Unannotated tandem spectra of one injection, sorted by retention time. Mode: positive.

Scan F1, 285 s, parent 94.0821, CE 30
mzs = { 67.0546,79.0419,53.0390 };
intensities = { 100,95,91 };

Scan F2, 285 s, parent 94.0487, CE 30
mzs = { 67.0545,79.0418,53.0390 };
intensities = { 100,80,66 };

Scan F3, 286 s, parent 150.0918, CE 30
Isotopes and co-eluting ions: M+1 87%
mzs = { 150.0916,133.0765,108.0808,91.0695 };
intensities = { 100,8,3,1 };

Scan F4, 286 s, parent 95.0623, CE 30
mzs = { 68.0578,80.0452,54.0423 };
intensities = { 100,85,82 };

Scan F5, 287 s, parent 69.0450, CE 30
mzs = { 69.0450 };
intensities = { 100 };

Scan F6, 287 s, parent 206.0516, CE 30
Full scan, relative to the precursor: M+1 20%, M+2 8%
mzs = { 206.0514,164.0408,165.0248 };
intensities = { 100,39,6 };

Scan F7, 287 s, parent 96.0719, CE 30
mzs = { 96.0720,69.0609 };
intensities = { 100,1 };

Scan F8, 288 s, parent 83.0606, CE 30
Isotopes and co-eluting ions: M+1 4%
mzs = { 83.0605,56.0499 };
intensities = { 100,2 };

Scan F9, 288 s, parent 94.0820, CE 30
mzs = { 67.0544,79.0418,53.0390 };
intensities = { 100,80,70 };

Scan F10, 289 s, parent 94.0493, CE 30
mzs = { 67.0545,79.0419,53.0390 };
intensities = { 100,83,68 };

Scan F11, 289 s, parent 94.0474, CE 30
mzs = { 67.0544,53.0390,79.0418 };
intensities = { 100,78,75 };

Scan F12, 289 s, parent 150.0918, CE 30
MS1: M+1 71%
mzs = { 150.0918,133.0766 };
intensities = { 100,1 };

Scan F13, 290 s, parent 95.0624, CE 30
mzs = { 68.0578,54.0423,80.0449 };
intensities = { 100,90,85 };

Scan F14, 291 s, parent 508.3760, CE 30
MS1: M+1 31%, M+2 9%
mzs = { 59.0607 };
intensities = { 100 };

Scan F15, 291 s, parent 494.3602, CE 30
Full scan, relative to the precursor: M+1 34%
mzs = { 197.1480,494.3604,177.8987,304.1998 };
intensities = { 100,24,21,19 };

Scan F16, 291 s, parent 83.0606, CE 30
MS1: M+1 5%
mzs = { 83.0605,56.0499 };
intensities = { 100,2 };

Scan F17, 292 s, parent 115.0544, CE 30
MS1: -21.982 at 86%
mzs = { 115.0545,72.0807,101.7323,102.7083,54.1070,106.3136 };
intensities = { 100,5,4,4,4,4 };

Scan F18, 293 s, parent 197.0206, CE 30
mzs = { 197.1735,197.1327,197.2164 };
intensities = { 100,4,1 };

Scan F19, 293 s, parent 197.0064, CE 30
mzs = { 84.0445 };
intensities = { 100 };

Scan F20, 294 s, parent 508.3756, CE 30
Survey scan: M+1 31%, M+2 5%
mzs = { 59.0607 };
intensities = { 100 };

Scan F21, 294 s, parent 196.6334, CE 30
mzs = { 84.0446,95.0858,81.0703,178.1593 };
intensities = { 100,92,90,47 };

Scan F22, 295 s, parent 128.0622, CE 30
mzs = { 128.0623,80.9325,53.9896 };
intensities = { 100,2,2 };

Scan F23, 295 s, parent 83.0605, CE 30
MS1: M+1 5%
mzs = { 83.0606,56.0499 };
intensities = { 100,2 };

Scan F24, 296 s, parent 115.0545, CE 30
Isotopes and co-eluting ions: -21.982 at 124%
mzs = { 115.0546,72.0810,61.9879 };
intensities = { 100,22,6 };

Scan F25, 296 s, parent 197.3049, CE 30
mzs = { 84.0446 };
intensities = { 100 };

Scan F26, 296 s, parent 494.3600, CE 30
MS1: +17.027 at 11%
mzs = { 494.3602,314.5250,112.8411,68.5933,93.5631,167.7869,166.0443,55.7177,120.4408 };
intensities = { 100,34,31,28,28,27,27,26,26 };

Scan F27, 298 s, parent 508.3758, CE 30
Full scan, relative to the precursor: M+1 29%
mzs = { 59.0607 };
intensities = { 100 };

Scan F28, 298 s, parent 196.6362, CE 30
mzs = { 84.0445,95.0860,81.0700,67.0543 };
intensities = { 100,73,54,51 };

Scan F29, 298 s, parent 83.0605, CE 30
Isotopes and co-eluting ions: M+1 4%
mzs = { 83.0605,56.0499 };
intensities = { 100,2 };

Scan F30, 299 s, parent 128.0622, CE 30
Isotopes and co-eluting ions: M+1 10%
mzs = { 128.0624,52.0785,52.6358 };
intensities = { 100,2,2 };

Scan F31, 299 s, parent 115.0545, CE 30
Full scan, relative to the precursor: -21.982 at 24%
mzs = { 115.0545,72.0809,99.6995,60.0948 };
intensities = { 100,6,6,5 };

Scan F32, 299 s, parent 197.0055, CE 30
mzs = { 84.0445 };
intensities = { 100 };

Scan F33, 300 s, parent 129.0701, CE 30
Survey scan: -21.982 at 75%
mzs = { 129.0708,104.3594,90.8269,94.6613,70.4624,126.9847,60.2006 };
intensities = { 100,6,6,5,5,5,5 };

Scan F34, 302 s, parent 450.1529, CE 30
mzs = { 414.3013,339.2691,321.2582,76.0395,215.1801,158.0817,135.1171,432.3116,229.1592,147.1173 };
intensities = { 100,25,15,12,7,5,5,5,4,4 };

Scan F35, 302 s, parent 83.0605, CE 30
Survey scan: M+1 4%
mzs = { 83.0606,56.0499 };
intensities = { 100,2 };

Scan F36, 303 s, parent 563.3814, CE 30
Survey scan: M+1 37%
mzs = { 114.0665 };
intensities = { 100 };

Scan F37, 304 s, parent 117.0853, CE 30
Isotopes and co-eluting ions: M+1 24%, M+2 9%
mzs = { 117.0853,89.0903,107.1011,75.0634 };
intensities = { 100,10,3,1 };

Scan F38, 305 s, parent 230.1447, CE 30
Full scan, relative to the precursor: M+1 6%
mzs = { 117.0853,114.0665,230.1415 };
intensities = { 100,95,8 };

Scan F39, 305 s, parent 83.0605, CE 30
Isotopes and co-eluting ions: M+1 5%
mzs = { 83.0606,56.0499 };
intensities = { 100,2 };

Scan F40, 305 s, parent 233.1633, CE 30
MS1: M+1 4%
mzs = { 117.0853 };
intensities = { 100 };

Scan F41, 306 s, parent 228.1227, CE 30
mzs = { 114.0665,115.0704 };
intensities = { 100,72 };

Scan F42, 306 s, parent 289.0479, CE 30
mzs = { 193.9991,289.0477,175.9907 };
intensities = { 100,83,4 };

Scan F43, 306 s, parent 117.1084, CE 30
mzs = { 89.0903,75.0632,107.1011 };
intensities = { 100,16,10 };

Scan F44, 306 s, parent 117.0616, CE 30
mzs = { 89.0903,107.1009,75.0634 };
intensities = { 100,15,14 };

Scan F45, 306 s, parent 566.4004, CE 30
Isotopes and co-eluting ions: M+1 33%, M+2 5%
mzs = { 117.0853 };
intensities = { 100 };

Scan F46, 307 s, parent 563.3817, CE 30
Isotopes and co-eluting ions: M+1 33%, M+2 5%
mzs = { 114.0665 };
intensities = { 100 };

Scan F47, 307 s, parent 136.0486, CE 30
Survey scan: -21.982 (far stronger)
mzs = { 136.1124,136.0220,136.0759,136.0624,136.0488 };
intensities = { 100,90,72,19,13 };

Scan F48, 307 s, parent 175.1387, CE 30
mzs = { 59.0607,117.0856 };
intensities = { 100,5 };

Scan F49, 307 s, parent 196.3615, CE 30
mzs = { 95.0857,84.0446,81.0703 };
intensities = { 100,89,85 };

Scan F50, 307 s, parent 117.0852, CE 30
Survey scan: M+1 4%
mzs = { 117.0853,89.0903,107.1011,75.0631 };
intensities = { 100,11,2,1 };

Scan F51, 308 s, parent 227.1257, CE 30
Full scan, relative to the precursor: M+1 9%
mzs = { 114.0665 };
intensities = { 100 };

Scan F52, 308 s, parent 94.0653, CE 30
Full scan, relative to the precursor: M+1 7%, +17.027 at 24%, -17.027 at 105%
mzs = { 94.0654,79.0415 };
intensities = { 100,1 };

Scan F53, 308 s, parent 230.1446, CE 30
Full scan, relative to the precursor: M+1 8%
mzs = { 117.0853,114.0665,230.1412 };
intensities = { 100,95,7 };

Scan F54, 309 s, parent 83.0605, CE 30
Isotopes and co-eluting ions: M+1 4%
mzs = { 83.0605,56.0498 };
intensities = { 100,2 };

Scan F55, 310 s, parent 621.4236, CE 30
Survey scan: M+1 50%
mzs = { 114.0665 };
intensities = { 100 };

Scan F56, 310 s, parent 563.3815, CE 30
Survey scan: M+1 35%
mzs = { 114.0665 };
intensities = { 100 };

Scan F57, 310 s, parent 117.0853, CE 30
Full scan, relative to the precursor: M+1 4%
mzs = { 117.0853,89.0903,107.1009,75.0636,72.0560 };
intensities = { 100,9,2,1,1 };

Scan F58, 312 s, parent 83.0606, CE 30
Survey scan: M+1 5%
mzs = { 83.0605,56.0499 };
intensities = { 100,2 };

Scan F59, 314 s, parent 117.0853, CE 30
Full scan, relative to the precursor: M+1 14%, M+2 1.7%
mzs = { 117.0853,89.0903,107.1009,75.0634 };
intensities = { 100,9,3,1 };

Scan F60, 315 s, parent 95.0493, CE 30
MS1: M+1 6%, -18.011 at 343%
mzs = { 95.0495,67.0546 };
intensities = { 100,39 };

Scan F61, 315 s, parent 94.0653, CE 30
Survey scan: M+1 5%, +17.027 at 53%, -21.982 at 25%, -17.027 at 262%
mzs = { 94.0654,53.0391 };
intensities = { 100,1 };

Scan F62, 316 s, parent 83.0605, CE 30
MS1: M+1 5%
mzs = { 83.0605,56.0498 };
intensities = { 100,2 };

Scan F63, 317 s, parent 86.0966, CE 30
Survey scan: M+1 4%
mzs = { 86.0966,69.0701 };
intensities = { 100,6 };

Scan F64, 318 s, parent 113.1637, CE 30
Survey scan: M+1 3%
mzs = { 96.0809,70.0652,72.8753,80.9688 };
intensities = { 100,79,19,18 };

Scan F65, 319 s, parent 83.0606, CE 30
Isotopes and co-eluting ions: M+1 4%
mzs = { 83.0605,56.0498 };
intensities = { 100,2 };

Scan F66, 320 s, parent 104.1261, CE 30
mzs = { 60.0811,58.0655 };
intensities = { 100,8 };

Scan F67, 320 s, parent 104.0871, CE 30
mzs = { 60.0811,58.0655 };
intensities = { 100,9 };

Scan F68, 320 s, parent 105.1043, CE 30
mzs = { 61.0844,60.0811,59.0689,58.0655 };
intensities = { 100,73,8,6 };

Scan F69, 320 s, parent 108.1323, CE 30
mzs = { 108.1324,60.0811,61.0874,58.0655 };
intensities = { 100,13,7,1 };

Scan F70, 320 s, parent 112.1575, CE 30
mzs = { 95.0241,69.0449 };
intensities = { 100,27 };

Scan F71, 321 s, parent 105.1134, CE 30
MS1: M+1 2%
mzs = { 105.1107,61.0845,60.0811,59.0689,58.0656 };
intensities = { 100,15,11,1,1 };

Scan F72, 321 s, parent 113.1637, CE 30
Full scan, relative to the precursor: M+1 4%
mzs = { 113.1637,69.1375,66.1155 };
intensities = { 100,26,1 };

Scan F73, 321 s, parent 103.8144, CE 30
mzs = { 60.0811,58.0655 };
intensities = { 100,9 };

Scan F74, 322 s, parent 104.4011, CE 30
mzs = { 60.0811,58.0655 };
intensities = { 100,8 };

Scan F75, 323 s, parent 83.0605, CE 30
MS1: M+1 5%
mzs = { 83.0606,56.0499 };
intensities = { 100,2 };

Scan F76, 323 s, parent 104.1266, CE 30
mzs = { 60.0811,58.0656 };
intensities = { 100,7 };

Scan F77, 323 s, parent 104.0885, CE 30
mzs = { 60.0811,58.0656 };
intensities = { 100,9 };

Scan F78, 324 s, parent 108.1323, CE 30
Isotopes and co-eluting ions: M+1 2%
mzs = { 108.1324,60.0812,61.0874,58.0657 };
intensities = { 100,12,7,2 };

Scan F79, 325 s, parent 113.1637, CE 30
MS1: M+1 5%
mzs = { 64.9706 };
intensities = { 100 };

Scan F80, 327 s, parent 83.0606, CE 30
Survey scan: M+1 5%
mzs = { 83.0605,56.0499 };
intensities = { 100,2 };

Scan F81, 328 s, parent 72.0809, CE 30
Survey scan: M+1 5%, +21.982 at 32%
mzs = { 72.0810,55.0547 };
intensities = { 100,2 };

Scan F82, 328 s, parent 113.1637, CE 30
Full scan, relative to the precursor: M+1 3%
mzs = { 96.0809,70.0653 };
intensities = { 100,89 };

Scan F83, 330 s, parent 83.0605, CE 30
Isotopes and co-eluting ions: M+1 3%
mzs = { 83.0606,56.0499 };
intensities = { 100,2 };

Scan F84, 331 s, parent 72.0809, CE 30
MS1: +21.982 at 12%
mzs = { 72.0810,55.0546 };
intensities = { 100,4 };

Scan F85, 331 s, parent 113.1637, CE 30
mzs = { 96.0807,70.0654,104.9628 };
intensities = { 100,64,56 };

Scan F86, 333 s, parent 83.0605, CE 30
mzs = { 83.0605,56.0499 };
intensities = { 100,2 };

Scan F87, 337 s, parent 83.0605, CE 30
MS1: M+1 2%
mzs = { 83.0605,56.0499 };
intensities = { 100,2 };

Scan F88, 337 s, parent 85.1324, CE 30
mzs = { 68.1297,66.1156,85.1324 };
intensities = { 100,48,47 };

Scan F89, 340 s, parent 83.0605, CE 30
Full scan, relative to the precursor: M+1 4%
mzs = { 83.0605,56.0499 };
intensities = { 100,2 };

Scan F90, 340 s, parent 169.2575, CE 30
mzs = { 109.0650,84.0444,95.0499,123.0807,85.1171,111.0438,145.0846 };
intensities = { 100,68,63,59,56,50,42 };

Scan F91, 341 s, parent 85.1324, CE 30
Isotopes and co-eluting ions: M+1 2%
mzs = { 68.1297,66.1156,85.1324 };
intensities = { 100,49,48 };

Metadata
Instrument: Thermo Q Exactive Plus Orbitrap
Method: HILIC, positive mode
Run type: pooled QC
Sample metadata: material: Jejunum
Data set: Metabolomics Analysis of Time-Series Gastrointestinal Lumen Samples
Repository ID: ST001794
